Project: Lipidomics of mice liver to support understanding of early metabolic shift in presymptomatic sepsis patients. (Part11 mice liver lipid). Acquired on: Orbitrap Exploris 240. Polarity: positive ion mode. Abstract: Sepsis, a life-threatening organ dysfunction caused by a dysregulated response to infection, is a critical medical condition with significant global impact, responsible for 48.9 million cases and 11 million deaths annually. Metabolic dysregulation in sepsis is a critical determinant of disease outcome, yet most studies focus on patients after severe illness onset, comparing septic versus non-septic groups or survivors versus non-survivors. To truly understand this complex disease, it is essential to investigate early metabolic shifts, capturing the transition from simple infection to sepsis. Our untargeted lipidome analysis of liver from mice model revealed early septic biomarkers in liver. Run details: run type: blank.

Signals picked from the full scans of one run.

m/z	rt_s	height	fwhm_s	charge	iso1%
735.538	1179	6.9e4	8	-	-
746.045	1179	6.6e4	6	-	-
823.604	1179	6.4e4	4	-	-
905.660	1179	5.9e4	8	-	-
759.673	1180	7.5e4	9	-	-
363.310	1180	5.8e4	32	-	-
832.608	1181	1.1e5	27	-	-
705.521	1181	9.6e4	15	-	-
717.522	1181	5.9e4	6	-	-
576.535	1181	5.6e4	15	-	-
770.565	1181	5.5e4	7	-	-
847.618	1181	9.0e4	30	-	-
1014.751	1181	7.7e4	14	-	-
604.456	1182	9.3e4	51	-	-
717.441	1182	7.3e4	38	-	-
754.553	1182	7.2e4	8	-	-
536.165	1182	5.9e4	16	-	-
719.536	1183	7.6e4	21	-	-
731.036	1183	7.3e4	6	-	-
535.335	1183	6.7e4	22	-	-
596.223	1183	6.7e4	68	-	-
674.504	1183	6.3e4	13	-	-
765.061	1183	6.2e4	5	-	-
446.888	1183	6.0e4	16	-	-
755.222	1183	5.9e4	3	-	-
659.480	1183	5.7e4	5	-	-
309.227	1183	5.4e4	38	-	-
782.582	1183	9.8e4	35	-	-
682.514	1183	8.2e4	5	-	-
311.929	1183	7.4e4	103	-	-
876.318	1183	6.6e4	10	-	-
772.234	1183	6.6e4	7	-	-
840.126	1184	1.2e5	143	-	-
751.556	1184	1.1e5	83	-	-
786.576	1184	7.9e4	5	-	-
342.191	1184	6.3e4	61	-	-
692.510	1184	6.2e4	9	-	-
587.868	1184	5.8e4	10	-	-
298.347	1184	5.6e4	16	-	-
793.580	1185	7.6e4	5	-	-
